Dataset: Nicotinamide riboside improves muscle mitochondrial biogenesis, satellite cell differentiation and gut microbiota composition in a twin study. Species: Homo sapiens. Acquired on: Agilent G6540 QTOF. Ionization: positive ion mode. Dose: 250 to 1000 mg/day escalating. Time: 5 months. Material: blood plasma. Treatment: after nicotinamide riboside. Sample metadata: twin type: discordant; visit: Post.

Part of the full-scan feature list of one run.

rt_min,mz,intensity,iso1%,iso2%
1.75,111.055,4.4e2,-,-
1.75,142.098,3.9e2,-,-
1.76,160.134,2.2e3,-,-
1.76,308.295,1.7e3,-,-
1.76,524.278,9.5e2,31,-
1.76,111.091,5.3e2,-,-
1.76,289.293,5.1e2,-,-
1.76,148.112,4.5e2,-,-
1.76,372.346,4.0e2,-,-
1.78,160.132,1.8e3,-,-
1.78,177.103,1.1e3,-,-
1.78,160.076,1.1e3,-,-
1.78,504.307,1.0e3,-,-
1.78,131.117,9.6e2,-,-
1.78,409.369,7.3e2,-,-
1.78,534.318,6.1e2,-,-
1.78,279.166,4.9e2,-,-
1.78,272.236,4.8e2,-,-
1.78,145.076,4.4e2,-,-
1.78,157.170,4.0e2,-,-
1.79,438.298,2.1e3,29,-
1.79,378.323,5.0e2,-,-
1.79,227.154,4.9e2,-,-
1.79,150.127,4.3e2,-,-
1.79,147.984,4.1e2,-,-
1.79,256.263,3.9e2,-,-
1.79,197.127,3.8e2,-,-
1.80,512.335,2.4e3,32,-
1.80,482.324,1.4e3,28,-
1.80,266.113,9.1e2,-,-
1.80,359.122,6.5e2,-,-
1.80,242.222,5.5e2,-,-
1.80,572.325,4.3e2,-,-
1.80,392.343,3.8e2,-,-
1.81,480.309,1.8e3,29,-
1.81,303.096,9.4e2,-,-
1.81,707.488,6.6e2,-,-
1.81,381.337,5.2e2,-,-
1.81,422.350,4.2e2,-,-
1.81,522.263,3.9e2,-,-
1.82,302.196,2.1e3,-,-
1.82,234.222,6.9e2,-,-
1.82,391.285,5.1e2,-,-
1.82,214.181,5.0e2,-,-
1.82,299.139,4.7e2,-,-
1.83,808.581,5.9e2,-,-
1.83,193.142,5.3e2,-,-
1.83,230.139,4.9e2,-,-
1.83,282.117,4.3e2,-,-
1.83,364.141,4.1e2,-,-
1.84,127.122,5.8e2,-,-
1.84,319.285,4.3e2,-,-
1.85,325.201,4.9e2,-,-
1.85,210.159,4.5e2,-,-
1.85,531.219,4.3e2,-,-
1.85,410.346,4.1e2,-,-
1.85,710.209,4.1e2,-,-
1.86,322.285,5.9e2,-,-
1.86,257.221,4.9e2,-,-
1.86,781.554,4.6e2,-,-
1.87,500.277,1.4e3,-,-
1.87,133.061,8.9e2,-,-
1.87,139.050,5.9e2,-,-
1.87,213.196,5.9e2,-,-
1.87,428.383,5.7e2,-,-
1.87,378.329,4.9e2,-,-
1.87,468.312,4.6e2,-,-
1.87,665.459,4.5e2,-,-
1.87,365.342,4.1e2,-,-
1.88,513.421,8.8e2,-,-
1.88,316.321,6.1e2,-,-
1.88,356.189,5.1e2,-,-
1.88,290.284,4.3e2,-,-
1.88,417.237,3.9e2,-,-
1.89,227.174,1.5e3,-,-
1.89,287.171,1.2e3,-,-
1.89,538.350,7.2e2,-,-
1.89,351.332,4.7e2,-,-
1.89,344.220,4.0e2,-,-
1.90,181.072,1.3e3,-,-
1.90,490.207,5.9e2,-,-
1.90,281.092,5.6e2,-,-
1.90,145.133,5.2e2,-,-
1.90,157.072,4.6e2,-,-
1.90,440.381,4.1e2,-,-
1.90,562.344,4.1e2,-,-
1.90,364.146,4.0e2,-,-
1.91,143.154,1.7e3,-,-
1.91,100.050,1.2e3,-,-
1.91,476.276,9.0e2,-,-
1.91,383.395,7.2e2,-,-
1.91,90.935,6.9e2,-,-
1.91,391.342,5.7e2,-,-
1.91,131.117,4.2e2,-,-
1.92,708.502,8.6e2,-,-
1.92,262.253,6.8e2,-,-
1.92,166.087,4.4e2,-,-
1.92,115.086,3.9e2,-,-
1.93,626.303,1.9e3,37,-
1.93,243.182,7.2e2,-,-
1.94,299.140,9.9e2,-,-
1.94,322.280,6.1e2,-,-
1.94,672.525,4.8e2,-,-
1.94,172.098,4.4e2,-,-
1.94,198.159,4.0e2,-,-
1.95,112.040,1.1e3,-,-
1.95,337.143,1.0e3,-,-
1.95,546.256,9.4e2,-,-
1.95,551.210,8.6e2,-,-
1.95,199.129,7.6e2,-,-
1.95,530.322,5.4e2,-,-
1.95,234.098,5.2e2,-,-
1.95,171.149,5.1e2,-,-
1.95,136.051,4.0e2,-,-
1.95,504.307,4.0e2,-,-
1.96,175.079,1.4e3,-,-
1.96,570.256,1.0e3,41,-
1.96,344.208,9.4e2,-,-
1.96,195.149,6.3e2,-,-
1.96,536.335,4.8e2,-,-
1.96,115.070,4.0e2,-,-
1.96,406.200,4.0e2,-,-
1.98,564.248,1.8e3,36,-
1.98,527.435,1.4e3,-,-
1.98,313.155,1.3e3,-,-
1.98,119.090,6.0e2,-,-
1.98,585.478,5.0e2,-,-
1.98,257.224,4.7e2,-,-
1.98,616.184,4.1e2,-,-
1.99,1073.557,1.0e3,74,-
1.99,285.297,8.0e2,-,-
1.99,243.208,6.4e2,-,-
1.99,808.587,5.6e2,-,-
1.99,615.180,5.6e2,-,-
1.99,601.472,5.2e2,-,-
2.00,206.116,8.3e2,-,-
2.00,385.276,7.2e2,-,-
2.00,155.117,4.8e2,-,-
2.00,372.274,4.3e2,-,-
2.01,287.171,8.8e2,-,-
2.01,179.118,7.9e2,-,-
2.01,615.485,6.5e2,-,-
2.01,259.165,5.6e2,-,-
2.01,1049.562,5.5e2,-,-
2.01,570.314,5.5e2,-,-
2.01,193.142,5.1e2,-,-
2.01,675.674,5.1e2,-,-
2.01,386.124,4.4e2,-,-
2.02,1003.578,1.2e3,68,-
2.02,548.333,1.2e3,-,-
2.02,174.126,6.0e2,-,-
2.02,244.139,5.8e2,-,-
2.02,347.315,5.4e2,-,-
2.02,272.232,4.6e2,-,-
2.03,540.248,9.5e2,43,-
2.03,396.358,5.3e2,-,-
2.03,658.358,5.1e2,-,-
2.03,1025.563,5.1e2,-,-
2.04,601.267,1.0e3,63,-
2.04,319.283,7.3e2,-,-
2.04,142.097,5.2e2,-,-
2.04,1005.594,5.2e2,-,-
2.04,983.612,4.6e2,-,-
2.04,162.127,4.5e2,-,-
2.05,663.454,2.2e3,-,-
2.05,448.250,6.8e2,-,-
2.05,131.162,4.5e2,-,-
2.06,534.317,2.2e3,22,-
2.06,257.222,7.2e2,-,-
2.06,210.160,6.3e2,-,-
2.06,288.181,4.4e2,-,-
2.07,232.157,4.9e2,-,-
2.07,300.202,4.6e2,-,-
2.07,169.133,4.2e2,-,-
2.07,732.550,4.2e2,-,-
2.08,322.285,7.2e2,-,-
2.08,180.103,7.1e2,-,-
2.08,440.384,6.0e2,-,-
2.08,515.412,5.6e2,-,-
2.08,288.228,5.2e2,-,-
2.08,981.594,4.9e2,51,-
2.08,746.562,4.2e2,-,-
2.09,522.259,2.0e3,31,-
2.09,380.337,2.0e3,-,-
2.09,248.092,1.8e3,-,-
2.09,378.178,1.2e3,-,-
2.09,247.108,1.1e3,-,-
2.09,285.300,7.7e2,-,-
2.09,301.141,5.3e2,-,-
2.09,134.117,5.0e2,-,-
2.09,498.398,4.4e2,-,-
2.09,59.060,4.3e2,-,-
2.10,147.076,8.7e2,-,-
2.10,679.511,7.4e2,35,-
2.10,112.050,6.8e2,-,-
2.10,136.075,6.4e2,-,-
2.10,124.039,3.8e2,-,-
2.11,181.133,7.4e2,-,-
2.11,148.043,6.8e2,-,-
2.11,174.125,4.3e2,-,-
2.11,129.066,4.2e2,-,-
2.11,422.346,4.2e2,-,-
2.11,354.338,4.1e2,-,-
2.12,126.066,1.5e3,-,-
2.12,214.181,5.3e2,-,-
2.12,111.091,4.3e2,-,-
2.12,272.230,4.2e2,-,-
2.13,196.145,5.5e2,-,-
2.13,494.323,4.2e2,-,-
2.13,408.331,4.1e2,-,-
2.14,349.250,7.2e2,-,-
2.14,114.090,6.5e2,-,-
2.14,977.559,6.1e2,-,-
2.15,358.092,7.0e2,-,-
2.15,195.185,5.1e2,-,-
2.15,210.163,4.6e2,-,-
2.15,385.352,4.6e2,-,-
2.16,955.578,9.4e2,56,-
2.16,469.393,8.2e2,-,-
2.16,351.331,7.6e2,-,-
2.16,157.133,7.0e2,-,-
2.16,136.050,5.2e2,-,-
2.16,208.136,4.5e2,-,-
2.16,193.142,4.3e2,-,-
2.17,298.115,2.0e3,-,-
2.17,537.534,1.1e3,-,-
2.17,357.688,8.5e2,-,-
2.17,516.249,8.1e2,-,-
2.17,229.198,7.8e2,-,-
2.17,525.373,4.7e2,-,-
2.18,262.253,8.2e2,-,-
2.18,391.284,7.1e2,-,-
2.18,931.581,5.7e2,-,-
2.18,333.144,4.8e2,-,-
2.18,139.050,4.7e2,-,-
2.18,334.138,4.6e2,-,-
2.18,131.161,3.8e2,-,-
2.19,697.340,1.6e3,34,-
2.19,513.418,8.9e2,-,-
2.19,141.101,4.5e2,-,-
2.19,337.273,4.3e2,-,-
2.20,230.139,8.8e2,-,-
2.20,702.536,5.7e2,-,-
2.21,428.337,9.4e2,-,-
2.21,227.172,7.9e2,-,-
2.21,318.184,7.5e2,-,-
2.21,285.296,5.9e2,-,-
2.21,382.379,5.8e2,-,-
2.22,117.102,1.4e3,-,-
2.22,498.259,1.0e3,-,-
2.22,168.124,8.0e2,-,-
2.22,282.279,6.7e2,-,-
2.22,565.570,5.6e2,-,-
2.22,156.113,5.4e2,-,-
2.22,206.043,4.0e2,-,-
2.23,201.087,6.3e2,-,-
2.23,247.144,6.1e2,-,-
2.23,280.238,4.5e2,-,-
2.23,290.283,4.3e2,-,-
2.24,410.344,5.9e2,-,-
2.24,210.160,4.6e2,-,-
2.24,166.121,4.2e2,-,-
2.25,200.139,1.9e3,-,-
2.25,109.076,6.6e2,-,-
2.25,119.089,4.7e2,-,-
2.25,472.376,4.5e2,-,-
2.26,680.342,2.0e3,36,-
2.26,271.093,1.9e3,-,-
2.26,483.329,7.1e2,-,-
2.26,309.298,5.9e2,-,-
2.26,365.345,5.9e2,-,-
2.26,199.182,4.3e2,-,-
2.27,482.326,1.2e3,-,-
2.27,312.326,1.1e3,-,-
2.27,90.091,9.0e2,-,-
2.27,474.260,6.7e2,-,-
2.27,198.160,4.2e2,-,-
2.28,227.175,1.4e3,-,-
2.28,658.358,1.2e3,-,-
2.28,681.338,8.8e2,-,-
2.28,633.357,6.7e2,-,-
2.28,364.307,4.8e2,-,-
2.28,131.161,3.8e2,-,-
2.29,299.141,7.3e2,-,-
2.29,203.064,6.5e2,-,-
2.30,213.196,6.5e2,-,-
2.30,565.566,6.4e2,-,-
2.30,156.113,5.8e2,-,-
2.30,158.067,5.5e2,-,-
2.30,169.132,4.6e2,-,-
2.31,658.510,9.1e2,-,-
2.31,262.251,8.0e2,-,-
2.31,158.963,6.0e2,-,-
2.31,316.321,5.9e2,-,-
2.31,302.198,4.9e2,-,-
2.31,283.175,4.9e2,-,-
2.32,244.193,7.7e2,-,-
2.32,223.217,4.3e2,-,-
2.33,466.299,2.2e3,36,-
2.33,116.082,9.8e2,-,-
2.34,129.138,7.8e2,-,-
2.34,381.340,6.3e2,-,-
2.34,239.147,6.1e2,-,-
2.34,708.498,5.1e2,-,-
2.34,510.263,4.6e2,-,-
2.35,488.281,9.2e2,-,-
2.36,337.142,8.6e2,-,-
2.36,521.271,8.0e2,-,-
2.36,289.291,4.7e2,-,-
2.37,250.143,8.3e2,-,-
2.37,351.326,4.7e2,-,-
2.37,515.410,4.3e2,-,-
2.37,454.377,4.0e2,-,-
2.38,336.314,1.1e3,-,-
2.38,257.223,7.0e2,-,-
2.38,484.306,5.0e2,-,-
2.38,251.152,4.5e2,-,-
2.38,208.169,4.1e2,-,-
2.38,279.203,3.9e2,-,-
2.39,226.180,9.0e2,-,-
2.39,262.253,6.2e2,-,-
2.39,522.273,5.4e2,-,-
2.39,153.139,4.9e2,-,-
2.39,256.178,4.3e2,-,-
2.39,272.234,3.9e2,-,-
2.40,312.155,5.7e2,-,-
2.41,319.283,5.8e2,-,-
2.41,90.936,5.6e2,-,-
2.42,156.102,5.9e2,-,-
2.42,538.538,5.4e2,-,-
2.43,557.447,6.8e2,-,-
2.43,111.092,3.8e2,-,-
2.44,523.287,1.7e3,39,-
2.44,199.131,6.6e2,-,-
2.44,171.149,5.1e2,-,-
2.44,364.140,4.4e2,-,-
2.44,195.186,4.3e2,-,-
2.44,440.386,4.0e2,-,-
2.44,304.131,3.9e2,-,-
2.45,384.347,1.3e3,31,-
2.45,688.521,6.0e2,-,-
2.46,234.222,5.4e2,-,-
2.47,326.147,8.4e2,-,-
2.47,195.148,6.5e2,-,-
2.47,609.364,5.2e2,-,-
2.48,664.457,1.3e3,-,-
2.48,266.223,7.5e2,-,-
2.49,439.382,1.5e3,-,-
2.49,378.325,6.5e2,-,-
2.50,466.317,7.2e2,-,-
2.50,287.100,5.8e2,-,-
2.50,300.201,4.9e2,-,-
2.51,488.300,1.5e3,-,-
2.51,448.307,1.3e3,-,-
2.51,158.118,5.3e2,-,-
2.51,510.357,4.1e2,-,-
2.53,242.222,1.1e3,-,-
2.53,115.085,4.6e2,-,-
2.54,129.102,8.4e2,-,-
2.54,372.275,6.5e2,-,-
2.54,498.355,4.0e2,-,-
2.55,260.150,1.6e3,-,-
2.55,702.534,4.2e2,-,-
2.55,396.359,4.1e2,-,-
2.56,114.128,8.1e2,-,-
2.56,316.319,5.9e2,-,-
2.56,385.353,5.4e2,-,-
2.56,808.579,4.1e2,-,-
2.56,354.338,4.1e2,-,-
2.56,744.480,4.0e2,-,-
2.57,64.016,1.9e3,-,-
2.57,285.297,8.2e2,-,-
2.57,490.205,5.5e2,-,-
2.57,309.296,5.0e2,-,-
2.57,406.201,4.8e2,-,-
2.57,224.129,4.2e2,-,-
2.57,649.390,4.2e2,-,-
2.58,166.086,1.1e3,-,-
2.58,323.134,6.6e2,-,-
2.58,86.096,6.3e2,-,-
2.58,497.343,4.8e2,-,-
2.58,369.351,3.9e2,-,-
2.59,323.208,9.4e2,-,-
2.59,72.080,8.0e2,-,-
2.59,301.151,7.1e2,-,-
2.59,386.124,6.8e2,-,-
2.59,256.174,5.2e2,-,-
2.59,407.335,5.0e2,-,-
2.59,210.162,4.9e2,-,-
2.59,334.137,4.6e2,-,-
2.59,786.598,4.0e2,-,-
2.60,190.050,1.8e3,-,-
2.60,302.197,1.2e3,29,-
2.60,259.014,1.0e3,-,-
2.60,758.569,8.7e2,-,-
2.60,440.378,5.4e2,-,-
2.60,370.205,5.3e2,-,-
2.60,120.081,4.3e2,-,-
2.60,89.060,4.1e2,-,-
2.61,117.139,2.0e3,-,-
